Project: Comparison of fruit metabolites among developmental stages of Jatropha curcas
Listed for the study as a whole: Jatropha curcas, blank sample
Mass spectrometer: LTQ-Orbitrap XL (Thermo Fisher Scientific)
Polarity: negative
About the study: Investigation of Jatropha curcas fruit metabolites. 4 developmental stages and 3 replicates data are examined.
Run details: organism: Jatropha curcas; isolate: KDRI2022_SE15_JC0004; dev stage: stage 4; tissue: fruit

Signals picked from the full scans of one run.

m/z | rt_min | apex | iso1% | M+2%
219.965 | 6.79 | 2.2e5 | - | -
723.219 | 6.79 | 2.1e5 | 31 | -
879.113 | 6.79 | 2.0e5 | - | -
266.007 | 6.79 | 1.7e5 | - | -
401.022 | 6.79 | 1.3e5 | - | -
608.122 | 6.79 | 1.2e5 | - | -
1075.317 | 6.79 | 1.1e5 | 72 | -
363.083 | 6.79 | 1.1e5 | - | -
234.007 | 6.79 | 1.0e5 | - | -
1084.182 | 6.79 | 9.7e4 | 54 | -
709.202 | 6.79 | 9.1e4 | - | -
122.025 | 6.79 | 9.0e4 | - | -
575.145 | 6.79 | 8.5e4 | - | -
603.187 | 6.79 | 8.4e4 | - | -
450.087 | 6.79 | 8.4e4 | - | -
216.087 | 6.79 | 8.0e4 | - | -
443.014 | 6.82 | 6.1e5 | 21 | 74
112.988 | 6.82 | 4.9e5 | - | -
111.009 | 6.82 | 4.7e5 | - | -
286.093 | 6.82 | 3.6e5 | - | -
202.072 | 6.82 | 2.4e5 | - | -
261.019 | 6.82 | 1.8e5 | - | -
172.949 | 6.82 | 1.6e5 | - | -
373.070 | 6.82 | 1.3e5 | - | -
187.036 | 6.82 | 1.1e5 | - | -
615.224 | 6.82 | 1.1e5 | - | -
426.124 | 6.82 | 1.0e5 | - | -
427.001 | 6.82 | 9.4e4 | - | -
259.022 | 6.85 | 5.9e5 | - | -
128.959 | 6.85 | 4.1e5 | - | -
438.097 | 6.85 | 1.7e5 | - | -
578.138 | 6.85 | 1.3e5 | - | -
309.022 | 6.85 | 1.1e5 | - | -
432.063 | 6.85 | 1.1e5 | - | -
425.004 | 6.85 | 1.0e5 | - | -
813.250 | 6.85 | 9.1e4 | - | -
353.012 | 6.85 | 8.3e4 | - | -
256.970 | 6.85 | 7.6e4 | - | -
216.939 | 6.85 | 7.4e4 | - | -
173.093 | 6.88 | 5.0e5 | - | -
767.208 | 6.88 | 4.2e5 | 25 | -
264.967 | 6.88 | 3.2e5 | - | -
528.164 | 6.88 | 2.8e5 | 27 | -
394.107 | 6.88 | 2.8e5 | 19 | -
145.014 | 6.88 | 2.5e5 | - | -
346.114 | 6.88 | 2.5e5 | - | -
397.146 | 6.88 | 2.1e5 | - | -
659.393 | 6.88 | 2.1e5 | 38 | -
568.070 | 6.88 | 1.8e5 | 26 | 65
440.928 | 6.88 | 1.3e5 | - | -
130.998 | 6.88 | 1.2e5 | - | -
737.198 | 6.88 | 1.1e5 | - | -
267.035 | 6.88 | 1.0e5 | - | -
239.077 | 6.88 | 8.4e4 | - | -
561.130 | 6.88 | 7.9e4 | - | -
353.156 | 6.88 | 7.8e4 | - | -
688.229 | 6.88 | 7.4e4 | - | -
160.956 | 6.91 | 7.2e5 | - | -
299.061 | 6.91 | 6.4e5 | - | -
162.954 | 6.91 | 4.2e5 | - | -
251.077 | 6.91 | 4.1e5 | - | -
442.016 | 6.91 | 4.0e5 | - | -
781.224 | 6.91 | 3.9e5 | 32 | -
558.175 | 6.91 | 2.9e5 | - | -
875.324 | 6.91 | 2.8e5 | 33 | -
337.017 | 6.91 | 2.8e5 | - | -
293.027 | 6.91 | 2.6e5 | - | -
1145.684 | 6.91 | 2.1e5 | 56 | 22
266.964 | 6.91 | 2.1e5 | - | -
697.211 | 6.91 | 1.7e5 | 37 | -
505.987 | 6.91 | 1.2e5 | - | -
449.121 | 6.91 | 1.1e5 | - | -
438.931 | 6.91 | 1.1e5 | - | -
919.313 | 6.91 | 1.0e5 | 37 | -
1227.385 | 6.91 | 9.0e4 | - | -
1039.393 | 6.91 | 8.8e4 | - | -
442.924 | 6.91 | 8.4e4 | - | -
596.131 | 6.91 | 8.2e4 | - | -
401.129 | 6.94 | 4.3e5 | - | -
207.059 | 6.94 | 3.4e5 | - | -
162.041 | 6.94 | 2.3e5 | - | -
209.063 | 6.94 | 1.3e5 | - | -
937.206 | 6.94 | 1.2e5 | - | -
307.043 | 6.94 | 1.2e5 | - | -
204.088 | 6.94 | 8.6e4 | - | -
681.209 | 6.94 | 8.3e4 | - | -
163.025 | 6.97 | 4.9e5 | - | -
357.103 | 6.97 | 4.5e5 | 14 | -
427.085 | 6.97 | 3.8e5 | - | -
307.007 | 6.97 | 2.7e5 | - | -
263.017 | 6.97 | 1.4e5 | - | -
751.213 | 6.97 | 1.2e5 | - | -
1178.427 | 6.97 | 1.1e5 | 62 | -
371.119 | 6.99 | 7.0e5 | - | -
367.064 | 6.99 | 5.8e5 | - | -
181.071 | 6.99 | 4.2e5 | - | -
239.040 | 6.99 | 3.2e5 | - | -
498.154 | 6.99 | 2.2e5 | - | -
103.004 | 6.99 | 2.2e5 | - | -
1009.381 | 6.99 | 1.8e5 | - | -
389.093 | 6.99 | 1.6e5 | - | -
276.996 | 6.99 | 1.5e5 | - | -
277.032 | 6.99 | 1.4e5 | - | -
373.134 | 6.99 | 1.1e5 | - | -
979.371 | 6.99 | 1.0e5 | - | -
233.006 | 6.99 | 1.0e5 | - | -
369.014 | 6.99 | 1.0e5 | - | -
651.197 | 6.99 | 9.4e4 | - | -
477.182 | 6.99 | 8.8e4 | - | -
247.022 | 6.99 | 8.4e4 | - | -
653.213 | 7.02 | 6.1e5 | - | -
337.054 | 7.02 | 4.0e5 | - | -
549.166 | 7.02 | 4.0e5 | - | -
683.223 | 7.02 | 3.8e5 | 24 | -
461.150 | 7.02 | 3.7e5 | 18 | -
221.030 | 7.02 | 3.0e5 | - | -
383.082 | 7.02 | 2.8e5 | - | -
324.093 | 7.02 | 2.3e5 | - | -
249.061 | 7.02 | 2.0e5 | - | -
219.051 | 7.02 | 1.6e5 | - | -
603.176 | 7.02 | 1.6e5 | - | -
623.202 | 7.02 | 1.5e5 | - | -
503.160 | 7.02 | 1.4e5 | - | -
343.124 | 7.02 | 1.4e5 | - | -
179.052 | 7.02 | 1.2e5 | - | -
493.139 | 7.02 | 8.5e4 | - | -
193.071 | 7.05 | 4.4e5 | - | -
965.260 | 7.05 | 4.1e5 | 46 | -
588.074 | 7.05 | 3.5e5 | - | -
1031.292 | 7.05 | 3.5e5 | 34 | -
295.067 | 7.05 | 2.8e5 | 12 | -
383.046 | 7.05 | 2.5e5 | - | -
283.067 | 7.05 | 2.3e5 | - | -
385.098 | 7.05 | 2.2e5 | - | -
189.004 | 7.05 | 1.6e5 | - | -
563.145 | 7.05 | 1.5e5 | - | -
355.051 | 7.05 | 8.6e4 | - | -
721.202 | 7.05 | 8.4e4 | - | -
311.098 | 7.05 | 7.9e4 | - | -
343.087 | 7.05 | 7.4e4 | - | -
605.192 | 7.08 | 6.4e5 | 27 | -
177.040 | 7.08 | 5.4e5 | - | -
445.119 | 7.08 | 5.2e5 | 15 | -
327.093 | 7.08 | 5.1e5 | - | -
857.240 | 7.08 | 4.7e5 | - | -
637.182 | 7.08 | 4.4e5 | - | -
723.218 | 7.08 | 3.8e5 | - | -
619.172 | 7.08 | 3.2e5 | - | -
665.177 | 7.08 | 3.2e5 | - | -
190.036 | 7.08 | 2.9e5 | - | -
431.140 | 7.08 | 2.7e5 | - | -
913.266 | 7.08 | 2.6e5 | - | -
429.088 | 7.08 | 2.6e5 | - | -
339.056 | 7.08 | 1.7e5 | - | -
1045.307 | 7.08 | 1.7e5 | - | -
457.119 | 7.08 | 1.6e5 | - | -
487.129 | 7.08 | 1.6e5 | - | -
321.082 | 7.08 | 1.5e5 | - | -
517.140 | 7.08 | 1.4e5 | - | -
855.260 | 7.08 | 1.3e5 | - | -
459.135 | 7.08 | 1.2e5 | - | -
1207.360 | 7.08 | 1.1e5 | 61 | -
679.192 | 7.08 | 9.9e4 | - | -
561.166 | 7.08 | 9.8e4 | - | -
799.235 | 7.08 | 8.7e4 | - | -
869.240 | 7.08 | 7.8e4 | - | -
261.072 | 7.10 | 5.7e5 | - | -
835.198 | 7.10 | 4.7e5 | 35 | -
739.213 | 7.10 | 4.1e5 | - | -
321.057 | 7.10 | 3.9e5 | - | -
469.119 | 7.10 | 3.8e5 | - | -
370.098 | 7.10 | 2.5e5 | - | -
929.261 | 7.10 | 2.1e5 | 44 | -
927.245 | 7.10 | 2.1e5 | 27 | -
854.127 | 7.10 | 1.9e5 | - | -
795.239 | 7.10 | 1.9e5 | - | -
187.036 | 7.10 | 1.7e5 | - | -
232.046 | 7.10 | 1.5e5 | - | -
529.103 | 7.10 | 1.4e5 | - | -
915.245 | 7.10 | 1.3e5 | - | -
793.223 | 7.10 | 9.8e4 | - | -
471.098 | 7.10 | 9.2e4 | - | -
927.282 | 7.10 | 8.6e4 | - | -
274.025 | 7.10 | 7.7e4 | - | -
941.260 | 7.13 | 3.3e5 | 35 | -
133.021 | 7.13 | 2.6e5 | - | -
515.124 | 7.13 | 2.5e5 | - | -
133.006 | 7.13 | 2.1e5 | - | -
117.019 | 7.13 | 2.0e5 | - | -
809.218 | 7.13 | 1.9e5 | - | -
133.027 | 7.13 | 1.9e5 | - | -
154.998 | 7.13 | 1.7e5 | - | -
353.072 | 7.13 | 1.6e5 | - | -
133.004 | 7.13 | 1.5e5 | - | -
133.024 | 7.13 | 1.5e5 | - | -
133.026 | 7.13 | 1.3e5 | - | -
647.167 | 7.13 | 1.0e5 | - | -
132.996 | 7.13 | 1.0e5 | - | -
133.029 | 7.13 | 1.0e5 | - | -
132.995 | 7.13 | 9.5e4 | - | -
